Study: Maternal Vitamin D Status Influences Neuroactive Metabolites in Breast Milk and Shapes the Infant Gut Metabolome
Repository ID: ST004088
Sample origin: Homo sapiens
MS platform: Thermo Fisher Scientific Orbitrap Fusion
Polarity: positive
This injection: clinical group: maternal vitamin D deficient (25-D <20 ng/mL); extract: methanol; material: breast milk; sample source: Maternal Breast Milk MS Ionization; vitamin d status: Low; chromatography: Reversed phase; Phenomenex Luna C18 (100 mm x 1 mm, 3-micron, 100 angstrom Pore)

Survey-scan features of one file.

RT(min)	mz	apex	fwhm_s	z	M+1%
35.42	306.892	2.1e4	69	-	-
35.42	200.991	1.4e4	6	-	-
35.43	148.958	1.7e4	45	-	-
35.43	545.953	4.0e4	59	-	-
35.43	369.319	2.0e4	13	-	-
35.43	158.957	1.5e4	8	-	-
35.44	371.228	2.2e4	15	-	-
35.45	372.331	2.3e4	7	-	-
35.45	152.995	9.7e4	68	-	-
35.45	155.991	4.0e4	61	-	-
35.46	110.522	3.4e4	5	-	-
35.47	258.886	2.9e4	71	-	-
35.48	142.022	1.2e4	35	-	-
35.49	186.951	1.8e4	8	-	-
35.50	371.293	3.6e4	5	-	-
35.50	371.265	2.7e4	6	-	-
35.50	254.649	2.6e4	30	-	-
35.51	371.360	1.2e4	6	-	-
35.53	147.971	4.7e4	37	-	-
35.53	186.951	1.9e4	4	-	-
35.53	170.469	1.7e4	30	-	-
35.53	158.957	1.6e4	7	-	-
35.53	200.991	1.4e4	3	-	-
35.53	201.984	1.2e4	2	-	-
35.54	143.040	3.2e4	90	-	-
35.54	222.096	1.3e4	59	-	-
35.54	118.065	1.2e4	33	-	-
35.55	110.522	3.1e4	4	-	-
35.55	208.420	1.4e4	26	-	-
35.55	153.011	3.6e4	67	-	-
35.55	200.991	1.5e4	6	-	-
35.56	198.085	1.8e4	49	-	-
35.58	110.522	3.3e4	10	-	-
35.58	183.989	3.3e4	71	-	-
35.58	372.304	2.2e4	8	-	-
35.58	136.463	1.2e4	32	-	-
35.58	197.001	1.1e4	67	-	-
35.61	114.964	3.6e4	81	-	-
35.61	371.339	2.7e4	6	-	-
35.62	158.957	1.5e4	7	-	-
35.62	184.485	1.2e4	8	-	-
35.63	139.963	2.5e4	79	-	-
35.63	371.281	1.7e4	14	-	-
35.63	202.016	1.1e4	58	-	-
35.63	371.398	1.8e4	8	-	-
35.63	350.966	1.6e4	60	-	-
35.63	129.979	1.1e4	86	-	-
35.64	371.356	1.5e4	6	-	-
35.64	301.888	1.3e4	50	-	-
35.65	138.995	9.0e4	63	-	-
35.66	180.990	3.5e4	72	-	-
35.68	155.994	7.0e4	73	-	-
35.68	167.982	5.9e4	84	-	-
35.68	127.967	4.0e4	70	-	-
35.70	303.884	8.9e4	71	-	-
35.70	217.957	2.3e4	24	-	-
35.70	112.520	1.4e4	5	-	-
35.70	304.891	9.0e4	67	-	-
35.70	371.293	4.5e4	2	-	-
35.70	371.269	2.3e4	3	-	-
35.70	158.965	2.2e4	31	-	-
35.70	489.246	1.3e4	59	-	-
35.71	329.455	1.4e4	47	-	-
35.71	187.953	1.2e4	39	-	-
35.73	371.400	2.1e4	15	-	-
35.73	158.957	1.8e4	10	-	-
35.73	449.813	1.6e4	41	-	-
35.73	200.991	1.9e4	5	-	-
35.73	225.987	1.3e4	79	-	-
35.74	126.956	4.5e4	83	-	-
35.74	299.912	2.1e4	47	-	-
35.74	142.959	1.2e4	66	-	-
35.75	186.960	2.3e4	11	-	-
35.76	354.136	9.5e4	76	-	-
35.76	287.889	2.7e4	54	-	-
35.76	371.343	2.4e4	15	-	-
35.76	371.232	1.6e4	10	-	-
35.76	228.986	1.2e4	18	-	-
35.78	141.983	1.0e5	4	-	-
35.78	276.897	3.1e4	63	-	-
35.78	471.240	2.2e4	59	-	-
35.78	170.981	4.4e4	80	-	-
35.79	155.974	3.4e4	82	-	-
35.79	148.019	3.3e4	81	-	-
35.79	371.289	3.0e4	12	-	-
35.79	372.301	2.0e4	17	-	-
35.79	200.991	1.9e4	28	-	-
35.80	183.986	1.8e4	55	-	-
35.80	158.964	1.7e4	7	-	-
35.80	186.951	1.5e4	6	-	-
35.81	372.332	2.4e4	9	-	-
35.82	165.983	4.7e4	9	-	-
35.83	371.365	3.4e4	7	-	-
35.83	371.268	2.4e4	3	-	-
35.84	211.438	1.3e4	45	-	-
35.85	159.965	8.4e4	81	-	-
35.85	163.940	5.1e4	135	-	-
35.85	217.957	2.3e4	3	-	-
35.85	117.935	2.0e4	66	-	-
35.85	177.975	1.3e4	49	-	-
